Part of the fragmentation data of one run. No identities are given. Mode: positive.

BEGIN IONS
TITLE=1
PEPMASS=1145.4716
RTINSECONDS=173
204.088 21
233.149 14
366.136 10
497.259 100
498.263 28
499.263 9
659.328 11
660.332 9
821.370 33
1145.472 13
END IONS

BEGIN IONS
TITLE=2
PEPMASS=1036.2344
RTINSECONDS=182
96.055 8
100.077 11
144.101 100
145.098 8
204.081 12
281.110 7
306.153 8
622.029 80
623.043 7
988.756 7
END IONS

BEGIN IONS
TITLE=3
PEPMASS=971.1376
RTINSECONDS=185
106.066 24
107.068 4
160.043 17
174.054 21
192.047 17
350.117 81
351.120 9
352.115 7
622.030 100
623.034 16
END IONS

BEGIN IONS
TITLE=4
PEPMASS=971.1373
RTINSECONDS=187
106.065 24
160.043 14
174.053 15
191.080 9
192.047 9
333.094 6
350.116 88
351.117 10
622.029 100
623.031 10
END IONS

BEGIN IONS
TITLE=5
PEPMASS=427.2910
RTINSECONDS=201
86.096 4
104.106 22
124.999 9
184.073 100
187.036 4
191.089 4
215.139 18
216.141 7
245.134 3
258.116 3
END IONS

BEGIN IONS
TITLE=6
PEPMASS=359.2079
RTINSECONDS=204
116.070 23
120.082 100
131.050 13
175.121 13
191.114 11
202.121 16
204.102 12
230.103 13
247.144 62
265.085 12
END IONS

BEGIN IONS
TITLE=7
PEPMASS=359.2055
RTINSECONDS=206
116.071 14
120.080 100
188.069 8
191.119 26
197.128 9
201.136 12
247.141 19
255.143 17
272.172 13
292.133 8
END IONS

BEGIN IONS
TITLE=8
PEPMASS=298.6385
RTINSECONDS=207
93.047 10
110.071 39
117.032 21
145.028 56
149.062 9
156.075 22
160.043 6
169.078 6
177.054 100
211.140 6
END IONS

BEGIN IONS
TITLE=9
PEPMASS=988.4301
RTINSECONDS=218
263.137 58
470.222 31
477.261 36
555.281 37
585.287 56
586.286 28
621.318 62
622.320 46
639.323 100
640.327 52
END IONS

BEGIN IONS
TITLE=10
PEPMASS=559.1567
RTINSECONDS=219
109.025 4
146.060 6
162.055 100
163.056 11
174.055 5
190.049 31
191.055 7
208.059 22
262.071 3
269.147 3
END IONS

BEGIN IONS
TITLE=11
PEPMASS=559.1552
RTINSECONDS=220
146.061 8
162.054 100
163.057 11
177.053 27
190.048 47
208.057 22
209.067 12
217.091 8
269.148 9
293.061 8
END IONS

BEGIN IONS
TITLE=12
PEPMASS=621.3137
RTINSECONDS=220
263.143 24
331.951 13
393.971 20
415.976 21
455.989 21
475.993 19
477.989 47
540.007 100
541.009 19
558.013 45
END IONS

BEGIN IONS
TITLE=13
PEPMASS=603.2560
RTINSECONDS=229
145.028 10
163.033 7
177.055 100
178.058 10
187.146 6
205.090 5
211.141 7
231.074 6
263.141 14
265.154 10
END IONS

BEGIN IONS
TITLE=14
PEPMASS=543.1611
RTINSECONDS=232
137.057 6
146.060 100
147.066 16
162.055 26
174.056 19
175.061 7
177.055 8
192.066 15
200.139 5
213.115 5
END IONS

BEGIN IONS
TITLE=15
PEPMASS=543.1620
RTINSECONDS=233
146.059 100
147.044 8
147.063 8
162.055 11
174.056 29
177.054 10
181.053 7
192.064 20
207.064 12
208.061 8
END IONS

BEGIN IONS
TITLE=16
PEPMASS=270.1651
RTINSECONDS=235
84.080 20
112.111 22
119.050 37
147.043 100
148.051 21
155.119 18
165.094 9
191.070 51
192.071 12
248.127 11
END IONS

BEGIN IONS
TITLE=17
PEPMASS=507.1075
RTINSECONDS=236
177.054 7
178.057 7
228.046 100
229.053 29
256.043 17
274.048 11
331.077 17
401.258 6
416.264 9
504.280 6
END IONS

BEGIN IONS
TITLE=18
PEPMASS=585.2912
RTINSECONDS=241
120.080 16
126.056 20
138.053 23
166.049 100
167.051 17
177.056 8
213.121 9
251.135 10
295.164 29
585.290 15
END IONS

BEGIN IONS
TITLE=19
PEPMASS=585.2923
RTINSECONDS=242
120.080 27
138.056 27
148.041 11
166.050 100
167.052 15
251.137 10
295.166 27
297.157 22
323.160 12
585.289 21
END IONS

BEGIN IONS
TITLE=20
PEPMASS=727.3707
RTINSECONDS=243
177.053 5
207.064 100
208.066 17
217.077 3
250.058 4
333.093 4
336.105 4
351.107 7
369.112 14
370.118 5
END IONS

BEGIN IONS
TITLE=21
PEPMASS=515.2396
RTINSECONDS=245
126.021 17
145.031 21
162.055 9
174.057 5
177.054 100
178.056 10
208.061 5
271.061 8
321.178 11
339.187 7
END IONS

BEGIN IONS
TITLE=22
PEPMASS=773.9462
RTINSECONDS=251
126.022 4
337.251 3
462.267 22
463.270 6
480.277 100
481.281 30
482.279 8
498.289 23
499.292 7
516.299 9
END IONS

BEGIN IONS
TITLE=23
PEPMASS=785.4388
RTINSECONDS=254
462.265 16
463.275 9
478.256 7
480.276 100
481.283 33
498.284 20
499.292 9
516.295 19
538.281 82
539.284 19
END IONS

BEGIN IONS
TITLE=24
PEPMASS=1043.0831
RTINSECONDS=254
480.280 100
481.278 34
498.285 27
516.296 50
532.293 69
538.282 47
539.273 35
1031.584 57
1032.576 29
1033.569 17
END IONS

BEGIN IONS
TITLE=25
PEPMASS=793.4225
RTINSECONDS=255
126.019 13
441.213 10
462.268 42
463.270 11
480.278 100
481.286 30
498.282 24
520.267 11
538.280 24
539.283 13
END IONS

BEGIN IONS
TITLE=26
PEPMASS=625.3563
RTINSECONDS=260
331.951 5
393.968 7
413.307 3
475.995 5
477.992 12
540.007 19
541.006 5
558.017 5
622.030 100
623.032 34
END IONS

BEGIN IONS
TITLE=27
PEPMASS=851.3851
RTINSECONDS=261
177.055 100
178.053 13
235.145 27
265.155 79
266.156 12
291.133 11
411.191 40
412.198 14
441.200 52
442.208 14
END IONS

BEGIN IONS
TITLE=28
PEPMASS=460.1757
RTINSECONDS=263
116.072 30
130.052 23
163.072 23
177.055 100
187.148 22
248.125 58
260.135 36
294.249 49
416.234 23
460.175 65
END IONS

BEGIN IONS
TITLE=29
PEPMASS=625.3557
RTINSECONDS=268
177.053 4
248.982 4
287.950 4
415.971 5
477.991 9
540.003 23
540.999 5
558.016 7
622.029 100
623.028 37
END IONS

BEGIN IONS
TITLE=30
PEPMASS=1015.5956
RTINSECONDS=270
337.250 12
462.267 100
463.268 25
464.270 14
480.276 66
481.283 21
498.288 54
499.294 17
516.300 29
517.301 8
END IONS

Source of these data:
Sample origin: Mus musculus
MS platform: maXis
Preparation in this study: Fecal extracts analysed by LC-MS/MS on a maXis qTOF instrument; solvent blanks were run between samples.
Study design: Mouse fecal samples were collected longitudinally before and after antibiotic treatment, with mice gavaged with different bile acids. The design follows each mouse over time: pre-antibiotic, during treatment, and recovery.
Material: feces
Time: week 2, t=0
Treatment: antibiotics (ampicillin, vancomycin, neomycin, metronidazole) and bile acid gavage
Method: maXis qTOF, LC-MS/MS
Dataset: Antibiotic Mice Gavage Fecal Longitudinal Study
